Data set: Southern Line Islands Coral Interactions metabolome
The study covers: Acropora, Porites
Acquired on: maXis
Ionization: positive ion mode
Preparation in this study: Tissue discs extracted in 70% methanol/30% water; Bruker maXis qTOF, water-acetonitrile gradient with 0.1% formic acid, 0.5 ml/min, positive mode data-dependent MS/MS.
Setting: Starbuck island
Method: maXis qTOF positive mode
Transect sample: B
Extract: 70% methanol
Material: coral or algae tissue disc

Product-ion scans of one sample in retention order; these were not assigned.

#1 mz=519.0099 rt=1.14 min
115.9611:21 331.1662:20 387.8972:27 393.1481:19 395.7333:19 420.9930:25 421.4301:24 424.9759:36 426.7873:21 432.1246:25 433.4993:33 442.4844:42 442.9908:33 448.3228:19 451.4857:54 452.0089:27 462.9927:25 476.7987:17 479.4927:21 480.4857:23 480.9844:19 481.9714:30 498.4970:18 507.4967:100 507.9934:24 510.0007:26 516.4983:26 517.3400:19

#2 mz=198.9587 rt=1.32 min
106.9917:27 115.0369:24 115.9824:23 116.9382:31 116.9813:18 117.8893:9 120.9528:28 121.0065:11 122.9408:15 123.9448:17 126.9699:27 134.9408:20 138.9512:97 139.9481:19 140.9594:28 144.9220:16 148.9559:29 156.9614:72 156.9902:26 159.9693:17 169.9325:13 171.0760:12 174.9738:100 175.9706:21 176.9667:25 180.9107:21 193.9860:25 196.9244:20

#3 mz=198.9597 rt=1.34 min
94.9415:30 96.9353:24 97.9437:27 105.9464:30 110.0162:29 116.9317:25 116.9749:25 119.0831:24 120.9518:55 122.9475:29 134.9478:21 135.9485:38 137.9773:28 138.9554:38 139.9506:25 141.0665:28 146.8139:27 146.9441:34 152.9073:21 156.9645:58 156.9904:24 158.9715:37 174.1407:33 174.9704:100 174.9927:41 176.8830:22 176.9827:22 192.9839:22

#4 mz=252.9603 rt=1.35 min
109.1020:30 123.1175:19 134.9418:26 149.1333:22 150.9154:19 158.9213:26 160.9021:31 170.9277:21 175.0243:19 176.0211:20 176.9386:22 185.0298:29 186.9679:24 196.9133:23 198.9281:30 198.9939:23 199.9300:28 201.9331:19 202.9129:33 205.9008:23 216.9360:20 216.9474:21 218.9268:23 233.0658:19 234.9518:100 235.9472:46 235.9766:22 252.9602:44

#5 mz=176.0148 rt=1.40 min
94.8988:47 97.9633:39 99.0736:49 105.9443:49 106.9608:47 106.9932:77 116.9730:63 120.9517:45 122.9472:100 124.9728:47 125.0062:33 130.1201:32 133.9300:32 134.9454:36 138.9537:41 139.9504:32 140.9411:41 140.9587:29 144.0511:50 145.0298:44 149.0093:33 150.0095:33 152.9527:41 157.9629:33 158.9765:41 159.9693:29 172.9712:49 174.1144:40

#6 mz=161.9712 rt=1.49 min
98.9607:24 100.9366:34 102.0273:18 106.0631:31 117.0738:22 125.0885:34 135.0125:29 138.0217:25 144.0798:100 145.0814:29 160.0959:30

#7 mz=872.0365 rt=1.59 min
133.9785:41 622.3191:33 627.3640:12 639.0082:5 667.4787:24 692.7979:18 697.9887:22 747.6884:16 756.7391:20 787.7499:23 805.2529:16 806.8804:17 813.9573:26 829.9936:100 830.9864:16 832.0115:27 872.0239:55

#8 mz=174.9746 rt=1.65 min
48.0683:15 73.0444:29 88.9533:43 92.9027:29 97.9575:35 116.0468:22 116.9273:28 116.9792:32 118.0515:25 119.9164:31 120.9427:98 122.9497:28 128.9784:5 131.9062:47 134.9427:63 136.9412:44 138.8672:9 138.9521:100 139.9482:31 154.9470:32 156.9657:43 158.9639:33

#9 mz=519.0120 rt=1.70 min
229.9949:38 254.9799:34 329.0867:32 330.9706:36 335.1149:28 386.4754:28 395.4837:40 404.4798:29 408.2634:27 409.8494:34 420.8336:29 427.3055:40 433.4826:42 433.6816:47 444.8148:29 451.4895:33 453.4873:33 480.4890:39 480.5261:43 489.4767:27 489.9964:40 498.4961:100 498.6520:44 507.4894:33 508.0125:33 510.0140:36 511.0169:29 517.4531:27

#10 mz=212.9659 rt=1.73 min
90.9031:24 125.8489:16 138.9673:100 140.9601:41 142.9687:30 158.9782:52 166.9619:30 172.9634:37 183.1153:42

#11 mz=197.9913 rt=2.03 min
100.9386:21 101.9570:37 116.9304:35 117.9455:29 120.9539:23 122.9474:51 124.0090:26 128.9218:28 128.9535:22 134.9421:33 136.9482:39 136.9785:32 138.9544:59 139.9505:26 141.9685:35 152.9467:36 154.9866:33 155.9768:23 156.9614:100 157.9581:27 158.9646:28 159.0167:41 167.0724:32 174.9808:57 176.9703:26 176.9888:25 183.9025:23 192.9837:43

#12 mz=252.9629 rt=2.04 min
86.9282:19 93.0677:14 113.0602:13 119.0831:12 130.9729:19 134.9524:16 137.9095:22 138.9656:21 149.0628:19 150.9691:9 159.9693:22 178.9484:17 180.9535:17 192.9258:13 197.1284:12 198.9308:39 201.9274:20 202.9866:16 208.9277:21 215.9595:14 216.9427:100 218.9385:19 229.0721:23 234.9543:38 234.9839:28 236.9499:10 237.7625:14 237.9344:9

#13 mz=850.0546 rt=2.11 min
157.0825:11 344.9323:15 563.9694:9 580.9266:10 659.6498:7 663.7867:15 674.6869:7 695.0052:5 714.6509:11 749.9378:10 798.1298:7 799.9977:7 807.9990:100 808.1208:13 808.5887:7 809.0038:37 809.1831:4 810.0139:15 811.6649:6 812.3682:5 837.2327:4 850.0554:12

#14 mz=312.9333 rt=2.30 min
99.0440:36 128.9852:32 135.0496:26 143.1068:32 154.9297:31 155.9943:41 161.1017:36 172.1268:36 197.1369:25 203.1058:25 232.9049:35 240.1378:35 241.0485:22 241.8960:28 248.1048:47 252.1370:31 258.0977:30 260.9128:39 261.9232:36 266.0886:52 267.1513:21 269.9302:41 272.8878:31 275.9277:30 276.9089:34 283.1822:23 294.9155:100 311.2496:34

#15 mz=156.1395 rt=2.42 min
94.9104:31 98.9647:54 107.9615:47 116.9321:100 116.9767:42 120.9386:31 124.9728:37 134.9430:42 135.9415:25

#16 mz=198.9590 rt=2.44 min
104.9123:51 109.1040:34 120.9545:38 121.9505:70 122.9585:38 127.0417:35 132.9552:32 138.9524:49 139.0047:36 140.9553:34 152.9505:44 153.9625:37 156.9378:39 156.9657:48 158.9589:35 168.9816:35 170.9641:25 174.9738:100 176.9835:35 178.9803:27 183.9511:49

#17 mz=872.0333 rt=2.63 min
519.7688:22 612.7925:34 647.9899:15 680.8266:15 721.5789:20 741.9464:34 743.8289:27 744.3772:9 808.7354:5 829.9708:52 830.9695:41 872.0325:100

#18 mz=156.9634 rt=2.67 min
71.9429:32 88.9514:32 97.9557:36 105.9689:11 106.9608:38 107.0040:39 107.9615:40 109.8850:9 112.0171:23 113.9869:44 115.9695:87 116.1303:39 116.9742:34 124.9764:100 134.9408:24 134.9870:28 135.0680:39 142.9829:29 151.9096:29

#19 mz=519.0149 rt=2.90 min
252.9972:28 254.9956:43 281.0457:26 331.2129:32 348.9804:31 381.1100:24 387.8577:37 389.8711:25 395.4796:29 398.7915:29 399.9012:33 406.4754:42 410.8369:33 421.3439:29 442.2827:28 442.4821:60 443.0029:26 451.4901:100 451.9812:39 460.4946:27 476.9373:32 480.4847:45 480.9796:35 498.4830:56 507.4954:41 507.5277:41 507.9874:30 511.5251:30

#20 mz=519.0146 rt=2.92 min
256.1666:21 256.9380:22 321.9941:30 324.8936:19 361.2372:17 395.9944:24 424.4842:24 428.8412:25 430.8549:24 433.4865:32 442.4766:33 442.9816:21 443.4933:34 444.8188:17 451.4830:43 451.5140:20 452.0090:21 461.7982:20 463.0180:19 480.4906:35 481.8006:21 489.4882:29 489.8419:17 498.4911:100 498.9984:20 499.4921:19 507.4884:33 507.9949:23

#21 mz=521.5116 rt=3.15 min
203.1427:27 227.1453:23 386.4716:33 395.4843:21 395.9944:38 397.8940:25 404.4878:25 407.8533:25 412.8851:23 424.9881:25 425.5135:25 436.9955:24 442.3165:22 442.4832:52 443.4809:28 451.4895:76 453.5127:27 461.7900:25 462.4874:22 465.0120:29 474.2855:22 480.4794:70 480.9742:25 498.4860:80 498.9142:25 498.9960:37 507.5102:100 508.0113:26

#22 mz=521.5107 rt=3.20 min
170.9797:27 171.1046:28 368.9688:40 390.3704:40 395.4799:28 396.8542:28 414.7716:26 424.4748:32 442.4828:82 442.9785:35 443.4723:28 449.2247:26 451.4851:26 451.9328:29 451.9920:34 454.0000:30 462.9923:34 475.2784:26 480.4768:46 490.0137:26 498.4915:82 498.9996:40 499.4832:28 507.5020:100 507.9984:26 511.0300:34 512.0744:26 518.9977:28

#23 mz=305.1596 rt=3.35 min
95.0811:53 98.9785:45 122.0992:47 125.1086:51 146.1057:60 149.0919:47 157.0401:53 165.0846:32 193.0834:51 193.1304:31 205.1265:55 205.1931:51 210.1147:51 219.8920:61 223.0631:45 227.9408:37 230.9375:65 237.9075:65 238.9639:29 239.9464:42 251.1550:65 259.9330:46 261.1152:40 265.9001:36 265.9391:44 273.0849:56 279.9025:29 303.1813:100

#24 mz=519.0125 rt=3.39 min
166.0475:29 205.1332:27 209.1090:27 340.0113:27 377.9809:33 386.9881:27 404.8881:29 424.4751:38 424.9798:36 433.4814:48 442.4877:72 451.4915:55 451.9930:32 452.0303:29 464.0123:27 466.7431:36 473.1504:36 480.4818:50 480.7991:26 481.4819:31 498.4978:73 498.9911:38 499.0985:31 503.4769:26 507.4955:100 507.9949:36 511.0167:30 516.5251:30

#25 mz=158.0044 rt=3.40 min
88.9515:42 106.9618:41 106.9897:31 109.0022:35 113.0581:48 115.9686:100 116.9768:83 118.9637:25 120.9539:15 124.9719:61 133.9750:41 133.9992:39 134.9408:39 134.9732:18 140.9483:28 142.9844:33 143.0782:30 143.8172:19 152.9565:37

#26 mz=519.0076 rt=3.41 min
150.9667:32 283.1185:25 314.9686:25 353.1267:23 362.0096:23 367.9031:33 377.9771:27 393.2506:27 395.4800:51 395.9946:28 402.8563:25 424.4763:28 433.4811:45 442.4893:37 451.4913:85 451.9881:23 458.0167:24 480.4828:21 480.5304:24 480.9843:48 498.4930:100 498.9880:51 507.5089:70 507.9863:24 509.8882:23 515.5170:21 516.5072:25 517.2719:21

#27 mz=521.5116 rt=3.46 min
150.9692:33 199.0529:28 245.1416:37 359.1636:26 377.9617:26 393.4085:35 395.4826:27 423.4959:31 424.2540:27 424.4798:55 424.8208:26 432.4804:29 442.4887:84 451.4869:67 451.9923:34 460.9991:36 480.4826:63 480.9886:29 489.4766:36 489.5063:33 498.4881:100 498.9321:35 498.9799:31 499.0085:37 499.0921:31 507.5005:35 507.9910:54 519.0026:33

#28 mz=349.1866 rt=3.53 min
64.0215:14 145.1041:11 156.0489:10 156.9353:17 164.9235:10 182.1254:13 192.8666:15 217.0753:8 223.0958:12 236.9008:12 238.8808:11 253.9130:6 265.1703:16 267.9389:15 277.1422:12 283.1954:14 297.0362:16 303.1839:13 312.3705:16 330.2863:12 330.3152:6 332.1844:9 346.2011:15 349.1869:100

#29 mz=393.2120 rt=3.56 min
96.9378:26 149.0224:95 150.0194:28 157.0352:32 173.9412:35 174.9928:27 182.9942:27 200.8909:23 211.1229:31 212.0668:28 222.9236:28 224.9788:33 231.0618:25 249.1530:20 252.8487:34 269.1786:34 274.9203:27 289.8900:26 291.1011:30 308.8805:23 312.0648:47 313.8570:21 325.8165:34 331.0358:26 364.2740:25 391.2207:43 391.2679:23 393.2102:100

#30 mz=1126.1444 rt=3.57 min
178.1161:25 205.0820:29 205.1321:100 206.1335:45 207.0944:24 207.1394:19 208.1001:10 209.1166:30 211.0911:18 212.0523:25 258.1553:37 430.1038:24 554.6542:14 601.9528:21 757.0734:29 765.5801:33 832.6608:17 848.7153:27 865.6667:27 872.0262:11 890.7872:21 939.5541:23 944.0004:55 948.8993:20 1010.5298:21 1060.5225:31 1120.3926:27 1124.4067:20

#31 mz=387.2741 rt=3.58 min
111.0021:27 164.9236:19 175.9261:24 178.1180:45 179.1243:59 192.8762:20 199.0221:30 205.1301:100 206.0295:34 239.0503:28 264.8693:24 265.8679:15 266.8424:18 281.8174:25 283.1990:29 286.8684:32 288.2218:16 289.8698:18 299.0742:18 304.1797:17 306.8794:21 316.9039:23 317.9252:25 318.9054:22 327.2120:19 353.2063:21 362.9078:20 364.9135:25

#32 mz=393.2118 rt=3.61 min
68.0813:18 99.0618:15 121.0284:22 142.9402:22 149.0236:80 150.0340:16 160.0399:18 166.0861:14 172.9739:20 180.9563:13 195.0687:12 209.0717:18 209.1206:15 226.9354:23 247.9731:14 269.1198:13 274.9598:17 293.9742:23 300.8459:14 320.3714:15 321.1164:18 346.8757:12 359.8882:12 370.8946:22 377.9075:14 390.2567:15 391.2403:16 393.2075:100

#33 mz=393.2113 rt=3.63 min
125.0663:10 130.1451:8 149.0243:46 150.0305:12 158.9113:9 167.0339:11 168.0309:10 169.0670:10 187.0741:12 197.0753:9 204.8910:10 211.1228:10 222.8730:7 236.7906:8 274.8541:8 278.9710:11 280.8758:10 282.8372:12 286.8649:13 295.1868:13 312.1631:7 325.1556:11 328.9025:7 329.1841:8 336.8478:10 368.1207:12 389.0426:7 393.2076:100

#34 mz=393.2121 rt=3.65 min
76.1037:3 97.0672:3 117.9542:3 149.0229:18 150.0194:4 152.0717:3 165.0949:3 166.8950:5 191.0148:2 200.0877:4 202.9923:3 233.9083:4 251.2182:4 257.1839:3 259.1122:3 264.9080:5 282.9093:4 291.9132:6 294.1756:3 302.0726:3 353.2061:4 356.8777:3 372.8981:4 377.2075:3 379.1157:3 382.3079:3 391.0907:4 393.2099:100

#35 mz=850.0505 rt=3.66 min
129.0530:17 311.1863:18 494.9654:10 580.5333:13 622.0262:16 635.4561:4 637.8969:8 648.8418:10 679.0833:12 757.9496:11 779.2706:13 786.7839:13 799.3954:6 807.0897:14 807.7627:10 808.0023:100 808.1263:16 809.0105:37 809.1379:16 809.3926:7 809.9856:23 810.0288:11 810.0483:15 810.1459:16 811.2000:11 820.1700:7 850.0542:8

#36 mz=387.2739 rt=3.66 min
44.9375:14 133.0861:9 134.1006:11 136.0599:13 146.0937:9 149.0337:7 154.0169:8 158.9027:11 178.1163:18 185.0948:10 202.9583:6 204.8967:12 205.1310:100 210.9060:9 216.9083:8 217.0813:12 219.1330:11 223.1435:12 237.8700:8 240.9898:8 264.0697:7 266.9593:9 280.8558:12 320.8703:14 323.1239:9 332.1194:10 351.3756:12 385.2830:10

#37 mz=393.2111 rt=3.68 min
101.0587:3 149.0271:11 150.9912:3 151.0098:6 159.1197:4 206.8902:5 212.1537:3 213.0708:3 213.0999:4 215.1210:4 235.0421:4 240.9373:5 251.0858:3 261.1057:3 286.1070:4 311.1302:4 311.8820:4 319.1898:5 321.8694:4 328.9063:4 330.8656:6 350.8647:5 350.8946:4 351.0810:5 359.8770:3 368.8315:3 390.1231:3 393.2104:100

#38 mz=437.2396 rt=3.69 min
155.0140:53 170.9772:47 179.0044:61 182.9807:96 187.1096:75 212.0610:58 235.0970:49 253.1336:86 265.7510:56 272.9240:72 295.1767:63 300.0869:56 303.9818:77 309.1043:58 330.8149:58 342.8875:42 351.1631:58 352.8734:75 356.9454:11 362.8357:46 376.0179:100 377.1806:72 384.9433:49 400.2719:25 409.8979:39 416.8460:56 435.2208:74

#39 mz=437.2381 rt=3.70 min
109.1082:16 111.1216:15 138.1270:20 157.1474:20 160.0776:15 202.0378:20 222.1604:15 246.0711:17 255.1229:26 261.0188:20 264.9631:25 271.0005:22 281.0259:21 293.1761:16 310.1199:21 323.0881:16 328.8412:24 331.2023:19 339.1934:19 339.2448:18 378.8676:17 383.1217:22 388.2500:21 392.1659:17 399.8855:20 416.9759:20 435.2206:15 437.2327:100

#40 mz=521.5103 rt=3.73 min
177.1159:43 193.0888:40 205.1302:32 254.9987:37 356.1295:32 386.4685:75 395.4874:35 404.4714:33 406.4713:33 424.4800:60 426.4703:36 433.4656:39 433.4947:32 435.1123:33 442.4920:68 442.9962:61 451.9782:46 452.0131:58 464.0121:42 476.8025:32 480.4880:60 484.4998:40 490.3000:42 492.2896:38 498.4954:100 507.4413:46 511.4980:39 519.7869:34

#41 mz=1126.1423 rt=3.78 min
197.1145:17 205.1294:100 206.1375:58 207.0921:18 207.1250:26 208.0139:26 209.0774:27 209.1113:25 240.1007:24 288.1237:12 769.7986:7 845.6735:17 859.1492:23 943.9726:43 996.1489:8

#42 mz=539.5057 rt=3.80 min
316.8682:18 338.9038:14 375.8633:16 390.6812:17 395.4841:28 433.4817:14 433.9757:14 442.4876:35 451.4911:33 451.9829:15 460.9177:17 463.5150:16 480.4820:52 480.9618:17 489.4842:25 489.9477:17 498.4207:14 498.4916:90 498.5674:32 498.9874:35 507.4956:100 507.9914:22 508.5002:15 510.4994:15 516.4883:16 516.5341:15 519.0140:15 526.3694:14

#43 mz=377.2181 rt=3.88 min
120.0822:48 173.0132:28 184.0241:12 199.1063:24 240.1316:23 241.0856:21 245.9557:30 253.7419:22 255.1039:9 255.9024:7 266.9789:20 299.3736:33 304.2281:22 306.1405:22 308.1008:24 310.9898:32 315.9302:25 318.1771:10 320.8560:26 325.2275:28 332.8343:18 334.2520:28 350.3764:10 353.9060:12 361.1921:18 364.1903:25 375.1987:41 377.2154:100

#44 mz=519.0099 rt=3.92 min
131.0800:27 133.0843:60 177.1087:29 221.1483:27 235.1305:23 239.1456:23 309.1847:21 339.3621:20 386.9725:21 395.4402:21 404.4898:24 410.9340:20 424.4917:22 425.4765:21 442.4860:39 451.4880:100 452.2081:20 452.4833:23 457.8421:25 460.5020:41 480.4845:33 480.9770:29 498.4929:73 498.5720:25 498.6697:20 503.3079:21 507.4934:58 516.5051:24

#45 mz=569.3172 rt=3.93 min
95.0094:87 144.0799:20 158.0619:61 159.9971:87 180.1032:28 190.9432:96 213.9228:61 231.1040:61 284.8694:76 332.8706:87 359.2466:72 369.8297:50 370.8935:87 382.0199:67 389.8989:100 391.2835:61 395.4679:87 428.0010:96 434.9259:61 435.2248:46 451.4931:98 461.9910:70 462.7870:83 464.8789:65 498.8387:72 506.9799:63 525.2697:70 554.4290:70

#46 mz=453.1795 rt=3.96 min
47.9994:19 139.0854:19 171.0656:23 171.1125:20 196.0847:19 248.1097:39 248.9393:18 251.1897:22 263.1216:35 263.1429:20 264.1181:34 277.1272:34 292.1682:20 293.1489:25 321.1191:100 322.1318:31 327.1002:18 337.0999:18 338.1458:22 339.1567:21 359.8693:25 363.1275:19 379.1750:21 380.1704:19 390.1308:19 409.1526:21 425.1727:19 451.2493:38

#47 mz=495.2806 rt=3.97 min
104.0538:19 177.0445:17 195.1160:25 205.1297:25 211.1113:19 239.0963:20 255.9851:26 257.1616:18 320.9380:17 330.1490:22 333.2011:26 340.3638:23 342.3864:28 343.9238:22 346.8682:19 353.1462:19 373.0134:20 380.1006:17 404.9763:31 446.8614:20 449.5160:27 469.1801:27 478.8913:28 487.7124:16 492.8643:24 493.2328:40 493.3062:30 495.2761:100

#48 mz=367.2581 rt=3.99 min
104.8940:18 124.0313:19 144.0847:18 156.1397:46 175.0797:15 176.1690:19 183.1497:39 185.1151:100 185.1517:15 186.9190:22 205.1320:57 206.1379:41 230.0643:25 238.8410:16 251.0951:25 257.1233:22 258.0976:28 262.8517:24 266.8748:15 271.9318:24 282.9979:14 297.2148:21 299.1910:18 300.8562:23 305.8547:17 318.9799:20 321.2019:14 332.9178:19

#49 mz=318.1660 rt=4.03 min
88.0079:14 135.0565:21 142.1252:16 168.1006:16 178.1189:18 187.0224:13 196.1349:15 205.1287:100 206.1351:14 206.8959:15 214.1296:15 226.1146:20 227.9379:15 230.1398:16 235.1214:16 244.1330:18 246.1336:19 249.0210:13 250.9091:13 252.9246:19 253.1272:21 253.9068:18 256.9861:17 259.0450:15 265.0927:21 271.1742:13 296.9129:15 300.9633:15

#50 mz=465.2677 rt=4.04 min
98.9865:17 132.1100:13 145.1018:13 147.0817:19 156.0664:16 159.1111:13 175.1534:13 176.1532:14 199.1541:13 205.1476:14 209.1264:24 213.1588:13 214.0597:17 227.1452:26 237.1553:16 249.1216:16 255.1738:13 289.1788:13 318.0954:16 318.1974:18 318.9515:16 337.2449:24 338.2498:18 368.2544:14 382.8335:15 412.2816:20 420.1970:16 465.2666:100

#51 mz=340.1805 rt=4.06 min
113.9997:44 123.0778:36 130.0203:56 133.0815:36 154.9991:36 156.1435:41 175.0534:44 179.0497:39 187.1096:42 203.0605:46 210.9841:54 220.9754:38 223.0989:52 224.9071:39 243.0520:49 261.8878:41 271.1546:38 278.9013:43 288.1846:41 294.1449:42 302.8689:57 305.0237:40 313.2050:48 317.0633:45 337.1658:60 337.6740:55 338.1689:100 340.1831:53
